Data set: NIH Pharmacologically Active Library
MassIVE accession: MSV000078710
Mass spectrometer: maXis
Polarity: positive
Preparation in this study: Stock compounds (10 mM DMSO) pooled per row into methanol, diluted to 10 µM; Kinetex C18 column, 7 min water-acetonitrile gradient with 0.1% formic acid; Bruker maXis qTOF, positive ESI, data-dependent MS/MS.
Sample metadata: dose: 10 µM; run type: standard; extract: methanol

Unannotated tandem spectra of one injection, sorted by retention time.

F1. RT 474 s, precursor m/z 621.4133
168.937;41 | 170.934;26 | 222.945;17 | 224.940;29 | 240.957;100 | 241.966;30 | 242.956;91 | 311.292;19 | 340.351;18 | 409.150;53 | 411.140;35 | 537.387;22 | 577.333;67 | 578.341;27 | 579.327;40 | 580.325;23 | 619.415;28 | 621.421;69

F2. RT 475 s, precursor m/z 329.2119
108.926;41 | 118.932;38 | 139.026;42 | 162.932;100 | 164.928;61 | 166.937;61 | 167.036;46 | 174.941;42 | 183.017;52 | 187.026;42 | 208.114;40 | 208.975;46 | 216.978;74 | 220.978;39 | 222.974;52 | 230.993;39 | 232.986;46 | 315.183;47

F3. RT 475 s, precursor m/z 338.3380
98.068;43 | 107.085;49 | 108.084;50 | 109.103;36 | 121.102;39 | 134.095;100 | 206.183;37 | 212.141;41 | 231.001;40 | 248.199;30 | 256.265;42 | 259.043;28 | 267.149;40 | 293.093;31 | 296.322;38 | 297.258;40 | 320.150;52 | 335.129;40

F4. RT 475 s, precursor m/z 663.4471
233.200;19 | 327.079;31 | 345.160;41 | 346.163;18 | 383.137;39 | 401.238;20 | 439.196;41 | 440.193;22 | 495.266;76 | 537.388;19 | 541.409;25 | 551.326;100 | 552.323;33 | 607.383;69 | 608.399;45 | 661.350;88 | 661.451;54 | 663.447;27

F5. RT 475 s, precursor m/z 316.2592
126.989;21 | 144.965;20 | 152.962;21 | 162.934;23 | 164.939;24 | 171.100;20 | 210.126;23 | 216.140;19 | 245.014;21 | 259.187;20 | 286.214;18 | 297.203;20 | 298.151;19 | 300.256;22 | 300.289;28 | 301.238;21 | 302.179;19 | 316.262;100

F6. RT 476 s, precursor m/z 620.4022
168.937;20 | 170.934;14 | 188.946;14 | 222.943;13 | 240.958;100 | 241.960;16 | 242.954;87 | 243.959;17 | 409.143;66 | 411.142;40 | 412.142;31 | 577.326;65 | 578.338;34 | 579.334;39 | 580.332;25 | 617.336;35 | 618.328;20 | 620.402;40

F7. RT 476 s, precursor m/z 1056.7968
537.393;96 | 538.395;100 | 539.394;53 | 540.394;14 | 541.395;4

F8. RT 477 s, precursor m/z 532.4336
105.000;36 | 115.017;24 | 117.018;8 | 121.100;7 | 133.083;8 | 143.015;100 | 144.015;13 | 161.022;9 | 341.179;10 | 355.342;9 | 363.785;8 | 369.201;9 | 427.440;7 | 493.355;10 | 495.355;9 | 497.240;9 | 529.390;7 | 529.443;9

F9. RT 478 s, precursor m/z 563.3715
91.057;16 | 109.111;18 | 145.107;19 | 150.095;16 | 163.119;18 | 164.145;17 | 173.140;16 | 196.095;16 | 219.200;16 | 244.177;18 | 251.055;16 | 310.310;17 | 356.912;17 | 500.364;26 | 533.436;23 | 560.393;27 | 561.400;40 | 563.377;100

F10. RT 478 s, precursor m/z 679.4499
103.861;13 | 120.083;15 | 248.196;14 | 307.106;15 | 400.150;14 | 435.053;17 | 455.198;19 | 456.190;21 | 468.292;13 | 511.257;17 | 512.257;13 | 594.338;14 | 623.395;19 | 624.366;17 | 642.414;14 | 677.438;24 | 677.763;15 | 679.459;100

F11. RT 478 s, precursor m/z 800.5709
162.934;37 | 182.936;38 | 208.976;35 | 245.010;35 | 331.102;44 | 331.140;39 | 459.274;54 | 459.780;43 | 460.284;41 | 537.391;46 | 543.380;41 | 543.872;100 | 544.363;42 | 544.868;42 | 581.170;38 | 678.359;33 | 749.361;65 | 751.351;47

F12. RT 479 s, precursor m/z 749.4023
78.050;23 | 179.136;30 | 223.099;24 | 240.141;24 | 247.025;25 | 260.171;22 | 262.256;27 | 293.195;32 | 309.128;23 | 330.138;25 | 453.944;31 | 475.292;22 | 521.229;25 | 537.387;47 | 687.633;27 | 709.374;32 | 721.470;24 | 749.407;100

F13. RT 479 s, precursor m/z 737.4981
163.112;35 | 176.905;40 | 219.172;100 | 221.185;63 | 250.154;31 | 305.102;33 | 308.110;29 | 371.210;29 | 421.212;32 | 421.302;36 | 525.385;32 | 636.395;29 | 689.513;33 | 734.438;32 | 734.897;35 | 735.482;64 | 735.944;30 | 737.495;97

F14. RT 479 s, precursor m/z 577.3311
104.999;11 | 161.133;12 | 168.936;33 | 170.941;10 | 186.946;15 | 206.169;12 | 216.135;10 | 222.948;22 | 229.090;10 | 240.957;100 | 242.959;31 | 307.091;11 | 411.138;10 | 429.273;10 | 462.290;10 | 537.410;24 | 555.402;10 | 577.335;16

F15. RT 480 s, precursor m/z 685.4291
111.108;18 | 132.045;18 | 141.050;17 | 253.195;18 | 281.048;19 | 284.274;19 | 304.901;16 | 309.145;16 | 359.033;18 | 384.995;25 | 417.369;18 | 523.202;19 | 535.512;20 | 537.391;26 | 554.872;20 | 621.396;16 | 683.735;18 | 685.438;100

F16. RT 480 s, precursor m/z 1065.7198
260.046;9 | 285.016;11 | 345.214;15 | 425.217;9 | 537.392;69 | 538.395;21 | 539.394;12 | 540.382;12 | 543.343;10 | 549.466;9 | 551.324;100 | 551.405;11 | 552.326;52 | 553.349;37 | 554.339;15 | 554.374;14 | 555.418;15 | 556.402;19

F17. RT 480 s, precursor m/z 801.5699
162.931;32 | 180.951;37 | 216.981;28 | 219.002;41 | 236.950;31 | 291.086;34 | 329.110;44 | 421.151;30 | 509.150;37 | 537.388;47 | 543.368;100 | 543.880;41 | 544.367;37 | 544.861;35 | 545.872;44 | 677.326;41 | 750.373;29 | 751.349;40

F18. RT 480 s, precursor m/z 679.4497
115.015;14 | 122.093;14 | 203.173;14 | 232.007;18 | 254.177;17 | 264.168;14 | 283.264;14 | 343.072;17 | 429.521;17 | 511.259;20 | 512.274;14 | 518.732;15 | 537.391;28 | 538.402;14 | 552.357;14 | 677.440;20 | 677.475;36 | 679.456;100

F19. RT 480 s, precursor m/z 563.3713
90.998;24 | 95.081;28 | 137.130;29 | 157.100;31 | 177.157;23 | 191.184;28 | 192.187;22 | 237.131;24 | 285.221;22 | 302.214;28 | 306.955;24 | 311.318;29 | 363.178;23 | 406.241;23 | 461.422;24 | 560.495;32 | 561.398;56 | 563.374;100

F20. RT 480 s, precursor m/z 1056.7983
537.393;100 | 538.397;93 | 539.397;50 | 540.393;15 | 541.399;4

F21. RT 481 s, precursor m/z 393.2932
58.031;12 | 59.035;10 | 93.029;10 | 121.028;22 | 127.850;10 | 144.877;10 | 149.023;100 | 149.058;11 | 150.024;27 | 164.072;11 | 240.052;10 | 268.136;10 | 269.128;12 | 289.171;11 | 296.127;10 | 312.324;12 | 360.157;11 | 393.297;17

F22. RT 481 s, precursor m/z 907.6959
393.296;14 | 394.298;4 | 537.393;100 | 538.396;37 | 539.393;9 | 540.394;3

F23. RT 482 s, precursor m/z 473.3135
133.097;8 | 135.126;7 | 147.117;8 | 173.037;13 | 174.039;8 | 234.222;5 | 237.237;5 | 249.066;100 | 250.069;6 | 304.363;5 | 305.129;79 | 306.130;14 | 331.333;8 | 361.192;81 | 362.194;40 | 363.197;7 | 417.251;12 | 471.339;9

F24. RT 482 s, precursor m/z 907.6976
393.295;12 | 394.297;4 | 537.393;100 | 538.396;34 | 539.394;10

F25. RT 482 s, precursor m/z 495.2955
83.920;3 | 97.060;5 | 108.084;3 | 113.036;4 | 122.095;4 | 124.090;3 | 212.136;3 | 296.199;4 | 303.797;4 | 332.192;3 | 356.717;4 | 363.216;4 | 420.247;4 | 444.797;4 | 454.424;4 | 493.250;4 | 493.340;4 | 495.297;100

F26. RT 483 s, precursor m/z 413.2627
137.134;32 | 143.090;39 | 170.879;31 | 171.007;36 | 172.938;33 | 175.142;39 | 177.162;34 | 178.146;40 | 189.014;100 | 199.131;32 | 212.145;32 | 225.128;36 | 250.160;32 | 301.141;80 | 302.137;34 | 319.155;36 | 383.182;36 | 409.304;48

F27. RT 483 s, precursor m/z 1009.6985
495.296;34 | 496.301;13 | 537.393;100 | 538.396;35 | 539.395;16 | 540.404;3

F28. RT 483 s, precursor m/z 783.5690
122.095;5 | 171.004;3 | 189.013;5 | 281.170;3 | 301.138;13 | 393.295;100 | 394.298;25 | 395.303;7 | 413.266;50 | 414.267;12 | 415.271;6 | 780.509;3 | 781.535;4

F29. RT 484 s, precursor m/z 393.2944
118.057;4 | 121.027;17 | 132.075;4 | 144.075;3 | 146.084;3 | 147.877;4 | 148.830;4 | 149.021;100 | 150.025;14 | 153.105;5 | 174.134;4 | 191.181;4 | 228.133;3 | 241.160;4 | 251.137;4 | 333.190;4 | 339.179;3 | 393.299;12

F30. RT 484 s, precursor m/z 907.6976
173.921;3 | 217.087;3 | 281.176;4 | 391.203;4 | 392.361;3 | 393.298;11 | 394.290;5 | 394.306;7 | 395.306;4 | 520.265;3 | 527.651;3 | 537.392;100 | 538.396;45 | 539.393;11

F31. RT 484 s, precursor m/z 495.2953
63.073;47 | 70.953;42 | 104.978;43 | 144.862;40 | 149.128;42 | 157.100;38 | 166.077;46 | 173.135;42 | 201.130;50 | 211.140;42 | 216.882;45 | 217.078;41 | 312.808;41 | 407.325;39 | 408.189;43 | 420.330;49 | 493.188;43 | 493.299;100

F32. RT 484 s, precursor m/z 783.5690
98.979;32 | 102.965;32 | 122.021;30 | 122.096;100 | 124.084;32 | 131.029;31 | 141.163;34 | 150.071;29 | 205.090;31 | 208.128;32 | 253.115;29 | 268.155;36 | 270.148;32 | 271.090;32 | 272.239;30 | 413.265;37 | 459.274;30 | 781.027;36

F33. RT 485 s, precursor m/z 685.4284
138.094;6 | 146.091;6 | 210.114;5 | 249.984;6 | 272.189;6 | 277.144;6 | 370.125;6 | 393.430;6 | 431.089;7 | 497.270;6 | 497.301;6 | 536.120;5 | 537.393;10 | 561.366;6 | 573.313;5 | 606.830;7 | 683.427;13 | 685.432;100

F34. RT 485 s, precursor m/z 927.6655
413.271;11 | 537.392;100 | 538.394;35 | 539.396;10 | 540.386;5 | 543.366;4 | 924.011;4

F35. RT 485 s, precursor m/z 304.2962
91.052;24 | 105.070;20 | 106.062;19 | 131.073;19 | 140.101;19 | 158.100;20 | 160.111;16 | 178.934;16 | 185.064;18 | 186.779;31 | 212.238;100 | 213.241;22 | 231.098;23 | 244.108;16 | 246.122;19 | 248.096;23 | 273.126;17 | 276.160;25

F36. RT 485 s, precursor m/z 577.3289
108.914;13 | 122.095;22 | 168.935;29 | 186.946;22 | 196.949;13 | 222.948;20 | 240.957;100 | 242.955;49 | 409.145;59 | 410.133;18 | 411.144;13 | 463.215;14 | 574.398;23 | 575.333;17 | 575.384;14 | 575.504;14 | 575.569;13 | 577.328;21

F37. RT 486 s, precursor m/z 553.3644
99.003;33 | 99.030;47 | 121.095;34 | 149.124;35 | 170.035;33 | 176.122;32 | 203.111;37 | 233.193;37 | 264.181;33 | 270.134;38 | 297.028;36 | 363.189;43 | 475.309;37 | 550.366;36 | 550.628;100 | 551.321;44 | 551.349;51 | 551.623;46

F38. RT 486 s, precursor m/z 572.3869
111.112;16 | 114.092;16 | 122.096;15 | 124.901;17 | 135.121;15 | 146.097;22 | 203.125;17 | 220.133;23 | 230.115;20 | 240.960;16 | 248.129;40 | 266.136;20 | 400.245;45 | 455.804;18 | 460.262;61 | 461.262;29 | 512.365;19 | 572.385;100

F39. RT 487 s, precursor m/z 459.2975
95.050;13 | 105.066;5 | 127.987;5 | 141.009;10 | 147.116;12 | 159.018;6 | 165.882;5 | 222.873;6 | 235.050;100 | 236.056;26 | 251.863;5 | 253.065;5 | 275.097;5 | 291.112;64 | 292.114;17 | 347.175;43 | 348.174;13 | 456.414;5

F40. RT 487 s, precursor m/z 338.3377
107.085;46 | 121.105;60 | 124.053;60 | 125.096;59 | 149.131;53 | 158.112;46 | 159.105;46 | 167.148;57 | 170.151;53 | 196.112;47 | 224.009;57 | 239.168;54 | 256.257;83 | 297.334;46 | 307.206;51 | 321.212;100 | 323.256;60 | 332.188;50

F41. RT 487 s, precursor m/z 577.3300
122.095;100 | 123.099;11 | 143.009;12 | 150.132;10 | 168.935;10 | 170.938;15 | 188.942;14 | 194.157;10 | 222.950;28 | 240.958;48 | 241.965;16 | 242.954;18 | 291.236;12 | 409.145;32 | 506.340;10 | 537.394;12 | 574.423;10 | 577.330;18

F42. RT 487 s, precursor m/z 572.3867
114.091;71 | 116.108;47 | 173.150;47 | 202.120;62 | 203.153;54 | 248.128;59 | 249.141;48 | 288.048;46 | 347.196;46 | 400.243;96 | 461.306;58 | 512.358;63 | 513.371;48 | 533.372;67 | 534.527;47 | 565.893;52 | 570.470;64 | 572.389;100

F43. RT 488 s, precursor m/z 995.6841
481.283;10 | 482.288;3 | 537.394;100 | 538.397;30 | 539.396;12

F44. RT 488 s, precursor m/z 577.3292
122.097;55 | 123.099;33 | 168.938;38 | 170.932;21 | 183.028;20 | 222.949;25 | 240.958;100 | 240.989;23 | 242.954;39 | 259.052;27 | 353.097;23 | 409.152;61 | 410.147;28 | 465.214;76 | 574.498;25 | 575.369;31 | 575.410;24 | 577.335;56

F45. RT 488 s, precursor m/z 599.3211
108.082;4 | 109.100;3 | 122.103;4 | 265.049;3 | 297.832;3 | 365.245;3 | 377.182;3 | 411.175;4 | 461.683;4 | 482.423;3 | 491.254;4 | 505.285;4 | 538.395;3 | 547.322;3 | 549.364;4 | 561.211;3 | 597.393;5 | 599.327;100

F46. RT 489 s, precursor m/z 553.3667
147.106;39 | 149.126;31 | 192.931;43 | 241.108;31 | 254.206;36 | 266.071;38 | 298.348;31 | 332.120;30 | 372.143;33 | 480.911;31 | 508.314;36 | 511.291;93 | 512.292;72 | 550.622;100 | 550.704;32 | 551.352;51 | 551.444;51 | 551.620;50

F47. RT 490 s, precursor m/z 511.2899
89.004;22 | 121.984;21 | 133.058;24 | 142.063;26 | 143.019;56 | 145.107;29 | 151.146;21 | 231.201;22 | 249.135;22 | 319.803;23 | 377.228;21 | 401.318;21 | 426.797;25 | 487.828;24 | 494.356;22 | 500.700;25 | 508.480;25 | 511.292;100

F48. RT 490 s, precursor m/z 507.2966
46.907;27 | 109.095;19 | 121.096;20 | 173.133;23 | 181.153;19 | 240.138;23 | 287.181;21 | 294.185;25 | 316.174;21 | 321.123;21 | 321.187;27 | 337.093;20 | 371.249;20 | 377.185;23 | 465.293;22 | 504.332;25 | 505.333;100 | 507.302;47

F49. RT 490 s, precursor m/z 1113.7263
237.996;5 | 279.149;5 | 281.008;5 | 498.520;5 | 537.398;11 | 538.396;14 | 539.380;5 | 539.422;6 | 581.377;6 | 599.326;100 | 599.425;6 | 599.494;5 | 600.329;19 | 600.401;6 | 600.435;5 | 601.321;11 | 602.314;5 | 668.391;5

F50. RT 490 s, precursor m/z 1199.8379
143.019;4 | 259.922;4 | 345.754;5 | 436.284;4 | 503.599;4 | 513.411;4 | 536.309;4 | 537.389;100 | 537.495;3 | 538.401;40 | 539.393;8 | 540.400;4 | 540.563;4 | 541.438;5 | 665.564;5 | 685.433;20 | 686.386;4 | 686.442;6

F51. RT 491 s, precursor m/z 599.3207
122.090;16 | 164.110;15 | 173.155;16 | 214.123;14 | 251.096;15 | 297.258;16 | 313.204;14 | 332.304;18 | 356.258;18 | 362.154;17 | 411.655;16 | 423.355;15 | 468.956;14 | 555.477;14 | 559.392;18 | 597.341;19 | 597.495;21 | 599.324;100

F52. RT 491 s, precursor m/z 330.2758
121.098;9 | 140.844;6 | 186.129;6 | 196.184;7 | 202.124;7 | 208.980;6 | 230.155;16 | 240.272;10 | 258.181;9 | 260.223;10 | 264.142;6 | 287.224;7 | 300.225;9 | 305.196;9 | 314.245;66 | 315.250;31 | 316.253;10 | 330.277;100

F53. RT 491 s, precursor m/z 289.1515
120.081;75 | 144.094;63 | 146.094;94 | 160.991;63 | 163.208;73 | 185.112;82 | 197.113;80 | 206.086;67 | 207.116;80 | 248.121;80 | 258.105;100 | 258.134;98 | 261.136;76 | 269.121;78 | 272.140;76 | 273.142;65 | 274.123;78 | 287.231;78

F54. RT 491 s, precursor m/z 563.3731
109.101;16 | 152.153;17 | 159.082;16 | 161.125;24 | 166.105;21 | 166.164;16 | 172.117;17 | 209.142;18 | 282.276;17 | 310.316;21 | 319.221;18 | 354.180;17 | 446.116;18 | 516.332;18 | 521.374;17 | 524.397;16 | 560.370;21 | 563.373;100

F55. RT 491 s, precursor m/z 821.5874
97.062;6 | 97.097;6 | 100.103;8 | 115.861;6 | 122.096;7 | 158.095;7 | 162.104;6 | 184.896;6 | 220.174;6 | 304.968;7 | 466.309;8 | 483.296;7 | 538.405;7 | 643.419;6 | 775.585;6 | 787.035;7 | 818.535;6 | 821.597;100

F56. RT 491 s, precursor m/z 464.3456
50.931;31 | 112.018;24 | 147.080;38 | 163.115;42 | 185.131;25 | 209.137;28 | 219.175;100 | 220.168;27 | 246.184;37 | 297.170;27 | 352.233;36 | 353.227;29 | 354.228;26 | 368.362;25 | 403.366;25 | 408.284;72 | 409.291;35 | 464.344;76

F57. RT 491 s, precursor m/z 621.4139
168.936;50 | 186.946;15 | 222.950;25 | 224.945;15 | 240.958;100 | 241.963;22 | 242.956;63 | 243.960;15 | 409.140;45 | 410.144;15 | 411.143;33 | 537.392;22 | 577.332;25 | 578.329;22 | 579.331;61 | 581.347;17 | 619.399;15 | 621.415;76

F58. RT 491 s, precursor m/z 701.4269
122.097;45 | 281.044;29 | 285.010;25 | 299.066;54 | 300.058;29 | 324.983;39 | 326.165;28 | 341.008;29 | 355.069;64 | 505.307;32 | 506.690;32 | 589.308;100 | 590.319;43 | 591.312;25 | 645.371;56 | 646.374;35 | 699.461;33 | 701.424;30

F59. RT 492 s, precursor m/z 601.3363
109.101;2 | 225.950;2 | 227.953;2 | 340.176;2 | 432.455;2 | 467.165;2 | 537.388;2 | 545.163;2 | 563.442;2 | 570.709;2 | 580.139;2 | 598.413;2 | 598.501;2 | 599.323;6 | 599.391;2 | 599.522;2 | 599.539;4 | 601.340;100

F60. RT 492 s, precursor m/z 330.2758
77.087;3 | 91.053;5 | 168.070;4 | 180.966;4 | 230.149;13 | 240.267;4 | 245.168;5 | 258.188;6 | 259.184;6 | 274.215;5 | 275.225;6 | 298.205;4 | 301.230;5 | 306.199;4 | 314.246;62 | 315.253;24 | 316.255;4 | 330.278;100

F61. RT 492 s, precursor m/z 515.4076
46.937;39 | 96.091;39 | 107.083;40 | 115.006;37 | 123.117;43 | 143.014;41 | 152.148;40 | 163.059;43 | 163.150;36 | 173.077;40 | 190.882;38 | 198.183;41 | 274.209;38 | 324.001;36 | 381.808;44 | 513.410;100 | 513.472;45 | 513.789;41

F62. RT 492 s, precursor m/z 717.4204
136.113;19 | 151.112;28 | 161.922;19 | 222.157;18 | 226.932;20 | 330.277;21 | 441.212;24 | 493.343;20 | 495.271;38 | 497.274;100 | 498.281;56 | 504.747;18 | 539.314;19 | 612.374;20 | 635.442;18 | 715.117;20 | 715.469;21 | 717.427;29

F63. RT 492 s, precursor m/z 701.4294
122.096;71 | 130.081;24 | 223.059;36 | 225.035;41 | 225.059;34 | 266.998;43 | 297.083;29 | 299.055;47 | 341.018;32 | 355.068;100 | 359.025;35 | 505.282;26 | 589.303;59 | 590.304;56 | 591.339;34 | 645.358;44 | 646.373;42 | 698.980;25

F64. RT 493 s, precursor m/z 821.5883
89.058;18 | 107.991;24 | 146.190;19 | 158.092;21 | 161.104;29 | 207.199;17 | 217.149;21 | 236.096;17 | 239.879;17 | 371.206;19 | 512.312;19 | 557.544;17 | 612.916;18 | 617.300;20 | 685.427;25 | 818.223;23 | 818.569;32 | 821.597;100

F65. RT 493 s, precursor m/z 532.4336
104.970;53 | 105.001;53 | 125.130;57 | 160.116;51 | 185.091;65 | 200.225;58 | 213.015;54 | 215.951;49 | 245.220;53 | 281.168;54 | 329.079;78 | 331.206;52 | 401.154;52 | 475.383;56 | 529.365;87 | 529.411;100 | 529.527;54 | 530.373;53

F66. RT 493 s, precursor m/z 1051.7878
129.093;9 | 149.048;9 | 195.193;8 | 265.960;8 | 305.158;7 | 355.068;9 | 374.277;7 | 378.726;7 | 395.814;7 | 408.797;8 | 429.364;8 | 537.392;100 | 537.448;8 | 538.398;36 | 539.389;26 | 559.223;8 | 687.618;8 | 770.411;7

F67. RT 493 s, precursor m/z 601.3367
111.118;2 | 131.860;2 | 158.967;2 | 203.142;2 | 235.044;3 | 253.112;2 | 285.174;2 | 305.235;2 | 321.898;2 | 379.738;3 | 425.890;2 | 538.422;3 | 563.428;2 | 597.546;2 | 599.323;5 | 599.497;3 | 599.535;2 | 601.339;100

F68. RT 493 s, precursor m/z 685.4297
149.042;2 | 224.063;2 | 225.040;3 | 266.998;3 | 267.994;2 | 283.048;2 | 326.981;2 | 341.015;2 | 355.073;2 | 356.072;2 | 359.044;2 | 360.037;4 | 431.088;2 | 457.203;2 | 543.287;2 | 648.184;2 | 683.435;3 | 685.434;100

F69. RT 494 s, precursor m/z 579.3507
178.952;18 | 240.960;46 | 241.964;19 | 242.957;42 | 259.051;20 | 315.116;19 | 316.125;25 | 337.095;45 | 371.179;20 | 393.163;22 | 409.138;22 | 446.226;20 | 449.219;100 | 450.225;20 | 505.282;61 | 562.320;22 | 577.330;19 | 577.343;42

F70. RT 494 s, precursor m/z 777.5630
117.091;11 | 129.983;8 | 203.051;9 | 299.063;8 | 330.196;8 | 380.234;8 | 429.311;9 | 439.190;8 | 495.259;18 | 496.322;9 | 539.240;9 | 553.404;8 | 582.337;8 | 607.392;8 | 608.391;11 | 645.471;10 | 717.264;8 | 777.565;100

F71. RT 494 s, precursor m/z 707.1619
223.063;33 | 281.046;18 | 285.023;18 | 327.091;14 | 341.000;14 | 344.035;15 | 355.066;15 | 359.009;14 | 388.236;14 | 448.305;18 | 552.035;14 | 607.426;14 | 609.398;15 | 640.414;15 | 670.461;15 | 704.519;14 | 705.493;15 | 707.164;100

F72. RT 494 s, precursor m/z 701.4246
122.096;48 | 207.029;46 | 223.062;54 | 225.040;100 | 265.033;34 | 266.992;41 | 281.048;48 | 285.018;66 | 299.065;52 | 341.020;60 | 355.069;76 | 356.069;49 | 359.022;38 | 371.097;34 | 561.310;36 | 589.301;68 | 645.371;60 | 699.469;39

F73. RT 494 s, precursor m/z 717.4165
160.971;21 | 225.164;18 | 252.979;15 | 271.156;16 | 304.196;19 | 319.154;21 | 330.887;16 | 441.214;34 | 480.784;15 | 495.266;20 | 497.277;100 | 498.279;36 | 551.329;20 | 607.382;35 | 685.319;17 | 713.430;17 | 715.450;22 | 717.420;26

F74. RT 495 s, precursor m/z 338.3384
95.084;83 | 100.072;59 | 110.103;47 | 114.089;55 | 114.130;48 | 125.097;100 | 135.114;95 | 142.123;55 | 142.161;49 | 149.135;96 | 163.151;69 | 168.078;49 | 210.124;50 | 240.218;47 | 240.278;55 | 281.138;49 | 296.327;92 | 338.337;83
